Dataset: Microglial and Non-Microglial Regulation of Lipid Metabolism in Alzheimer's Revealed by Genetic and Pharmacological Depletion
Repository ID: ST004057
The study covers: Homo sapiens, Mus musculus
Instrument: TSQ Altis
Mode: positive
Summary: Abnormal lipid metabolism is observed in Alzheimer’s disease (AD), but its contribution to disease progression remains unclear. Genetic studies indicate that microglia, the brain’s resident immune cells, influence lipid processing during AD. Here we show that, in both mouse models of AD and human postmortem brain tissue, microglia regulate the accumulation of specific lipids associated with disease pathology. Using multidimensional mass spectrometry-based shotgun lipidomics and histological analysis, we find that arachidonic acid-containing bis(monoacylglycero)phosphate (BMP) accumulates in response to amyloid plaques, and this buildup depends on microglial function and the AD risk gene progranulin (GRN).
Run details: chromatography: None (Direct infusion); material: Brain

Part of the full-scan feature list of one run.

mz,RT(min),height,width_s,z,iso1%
811.8,5.02,2.9e5,247,-,-
931.7,5.02,2.8e5,245,-,-
959.0,5.02,2.6e5,246,-,-
897.6,5.03,3.6e5,247,-,-
604.3,5.03,3.4e5,277,-,-
747.8,5.03,3.3e5,250,-,-
726.9,5.03,2.5e5,246,-,-
825.0,5.04,3.4e5,9,-,-
924.7,5.04,3.2e5,251,-,-
875.9,5.04,2.7e5,248,-,-
998.6,5.04,2.7e5,244,-,-
975.9,5.04,2.6e5,244,-,-
749.8,5.04,2.5e5,244,-,-
677.1,5.06,3.5e5,6,-,-
623.2,5.06,3.5e5,249,-,-
884.7,5.06,3.4e5,252,-,-
721.0,5.06,3.1e5,13,-,-
713.3,5.06,2.9e5,248,-,-
612.1,5.06,2.7e5,253,-,-
929.1,5.06,2.4e5,245,-,-
609.4,5.07,3.4e5,258,-,-
667.2,5.07,3.4e5,43,-,-
961.1,5.07,3.2e5,6,-,-
728.7,5.07,3.0e5,5,-,-
600.9,5.07,2.5e5,5,-,-
619.0,5.08,3.5e5,247,-,-
979.3,5.08,3.5e5,15,-,-
946.7,5.08,3.4e5,7,-,-
677.9,5.08,3.1e5,248,-,-
672.0,5.08,3.0e5,248,-,-
668.9,5.10,3.8e5,8,-,-
873.6,5.10,3.3e5,246,-,-
927.8,5.10,3.2e5,18,-,-
944.7,5.10,3.2e5,247,-,-
616.3,5.10,3.1e5,17,-,-
620.6,5.10,3.1e5,255,-,-
912.0,5.10,3.0e5,259,-,-
992.6,5.11,3.4e5,250,-,-
963.7,5.11,3.2e5,9,-,-
642.3,5.11,3.1e5,12,-,-
697.6,5.11,3.0e5,10,-,-
634.2,5.11,2.5e5,7,-,-
925.2,5.11,2.5e5,6,-,-
626.1,5.12,3.7e5,6,-,-
839.1,5.12,3.6e5,10,-,-
610.8,5.12,3.4e5,270,-,-
891.8,5.12,3.3e5,267,-,-
981.5,5.12,3.2e5,251,-,-
644.9,5.12,3.2e5,8,-,-
711.1,5.12,3.1e5,15,-,-
665.8,5.12,3.1e5,251,-,-
868.8,5.12,2.8e5,10,-,-
970.9,5.12,2.4e5,8,-,-
827.8,5.14,3.5e5,11,-,-
911.0,5.14,3.5e5,5,-,-
726.4,5.14,3.5e5,15,-,-
843.9,5.14,3.1e5,21,-,-
990.9,5.14,3.0e5,7,-,-
756.0,5.14,3.0e5,5,-,-
872.2,5.14,2.8e5,252,-,-
667.7,5.14,2.8e5,257,-,-
986.9,5.14,2.8e5,4,-,-
878.3,5.15,3.8e5,13,-,-
752.9,5.15,3.7e5,6,-,-
625.1,5.15,3.2e5,272,-,-
975.7,5.15,2.7e5,6,-,-
719.0,5.15,2.4e5,10,-,-
746.9,5.16,3.5e5,8,-,-
975.1,5.16,3.4e5,6,-,-
896.7,5.16,3.3e5,10,-,-
770.2,5.16,3.1e5,6,-,-
885.7,5.16,3.1e5,9,-,-
673.4,5.16,3.0e5,9,-,-
867.8,5.16,2.2e5,5,-,-
991.5,5.18,3.7e5,263,-,-
665.4,5.18,3.7e5,289,-,-
707.1,5.18,3.5e5,264,-,-
630.4,5.18,3.4e5,276,-,-
916.0,5.18,3.2e5,6,-,-
933.2,5.18,3.2e5,5,1,90
603.8,5.18,3.0e5,4,-,-
617.9,5.18,2.9e5,4,-,-
886.7,5.18,2.8e5,8,-,-
718.2,5.18,2.5e5,14,-,-
924.7,5.19,3.1e5,6,-,-
633.7,5.19,3.1e5,9,-,-
995.8,5.19,2.8e5,13,1,69
650.9,5.20,3.8e5,278,-,-
980.6,5.20,3.7e5,19,-,-
928.2,5.20,3.6e5,17,-,-
796.9,5.20,3.5e5,14,-,-
943.7,5.20,3.5e5,259,-,-
993.4,5.20,3.5e5,267,-,-
670.9,5.20,3.4e5,12,-,-
972.4,5.22,3.7e5,23,-,-
647.3,5.22,3.7e5,259,-,-
979.6,5.22,3.4e5,39,-,-
983.9,5.22,3.3e5,10,-,-
644.4,5.22,3.2e5,272,-,-
915.0,5.22,3.2e5,262,-,-
650.2,5.22,3.1e5,272,-,-
684.2,5.22,2.9e5,261,-,-
730.1,5.22,2.8e5,8,-,-
716.9,5.22,2.0e5,8,-,-
623.3,5.23,3.5e5,14,-,-
655.7,5.23,3.4e5,5,-,-
627.8,5.23,3.1e5,7,-,-
991.1,5.23,3.1e5,8,-,-
959.7,5.23,3.0e5,4,-,-
729.3,5.23,2.9e5,260,-,-
857.2,5.23,2.7e5,4,-,-
717.8,5.23,2.6e5,7,-,-
765.0,5.24,3.6e5,7,-,-
753.2,5.24,3.5e5,4,-,-
654.8,5.24,3.4e5,6,-,-
969.5,5.24,3.4e5,9,-,-
984.6,5.24,3.3e5,37,-,-
885.6,5.24,3.3e5,19,-,-
998.8,5.24,2.8e5,16,-,-
720.1,5.24,2.5e5,3,-,-
714.9,5.26,3.7e5,24,-,-
605.5,5.26,3.5e5,10,-,-
762.7,5.26,3.3e5,8,-,-
630.9,5.26,3.3e5,8,-,-
705.0,5.26,3.2e5,14,-,-
918.2,5.26,2.9e5,9,-,-
961.8,5.26,2.9e5,24,1,94
944.9,5.26,2.9e5,10,-,-
710.7,5.27,3.6e5,15,-,-
707.4,5.27,3.6e5,33,-,-
995.4,5.27,3.5e5,18,-,-
672.0,5.27,3.1e5,14,-,-
971.3,5.27,3.0e5,13,-,-
942.9,5.27,3.0e5,13,-,-
730.8,5.27,3.0e5,6,-,-
718.7,5.27,2.8e5,8,-,-
957.0,5.27,2.6e5,15,-,-
981.9,5.27,2.4e5,10,-,-
626.5,5.28,3.7e5,306,-,-
913.3,5.28,3.5e5,261,-,-
661.0,5.28,3.3e5,6,-,-
646.4,5.28,3.3e5,10,-,-
729.6,5.28,3.1e5,13,-,-
925.1,5.28,2.7e5,4,-,-
712.1,5.28,2.4e5,6,-,-
757.7,5.30,3.7e5,8,-,-
671.2,5.30,3.4e5,8,-,-
955.0,5.30,3.3e5,5,-,-
701.8,5.30,3.2e5,267,-,-
801.9,5.30,3.1e5,7,-,-
615.1,5.30,3.0e5,6,-,-
932.8,5.30,2.5e5,3,-,-
864.1,5.31,3.8e5,10,-,-
939.7,5.31,3.1e5,8,-,-
964.0,5.32,3.6e5,15,-,-
698.7,5.32,3.4e5,16,-,-
778.8,5.32,3.3e5,12,-,-
872.9,5.32,3.3e5,16,-,-
975.5,5.32,3.2e5,271,-,-
696.8,5.32,3.1e5,11,-,-
952.2,5.32,3.0e5,9,-,-
948.1,5.32,3.0e5,9,-,-
895.9,5.32,3.0e5,6,-,-
908.9,5.32,2.9e5,5,-,-
917.3,5.34,3.4e5,34,-,-
974.7,5.34,3.2e5,267,-,-
935.7,5.34,2.9e5,10,-,-
610.3,5.35,3.7e5,275,-,-
711.4,5.35,3.6e5,18,-,-
960.4,5.35,3.4e5,6,-,-
927.3,5.35,3.3e5,10,-,-
748.1,5.35,3.3e5,267,-,-
868.9,5.35,3.0e5,5,-,-
950.8,5.35,2.9e5,7,-,-
922.8,5.35,2.6e5,11,-,-
666.7,5.35,2.5e5,12,-,-
853.2,5.36,3.8e5,11,-,-
661.3,5.36,3.6e5,14,-,-
677.4,5.36,3.5e5,34,-,-
670.8,5.36,3.5e5,11,-,-
968.6,5.36,3.4e5,10,-,-
957.5,5.36,3.3e5,20,-,-
964.8,5.36,3.2e5,18,-,-
648.8,5.36,3.2e5,8,-,-
646.0,5.36,3.0e5,10,-,-
971.0,5.36,2.7e5,12,-,-
616.0,5.36,2.5e5,10,-,-
791.8,5.36,2.5e5,9,-,-
716.1,5.36,2.3e5,7,-,-
733.6,5.38,3.7e5,8,-,-
946.4,5.38,3.6e5,28,-,-
899.0,5.38,3.6e5,5,1,71
991.3,5.38,3.4e5,12,-,-
697.8,5.38,3.1e5,6,-,-
771.1,5.38,3.1e5,6,-,-
634.2,5.38,3.0e5,14,-,-
997.7,5.38,2.6e5,19,-,-
666.0,5.38,2.3e5,10,-,-
827.1,5.39,3.6e5,6,-,-
983.0,5.39,2.8e5,6,-,-
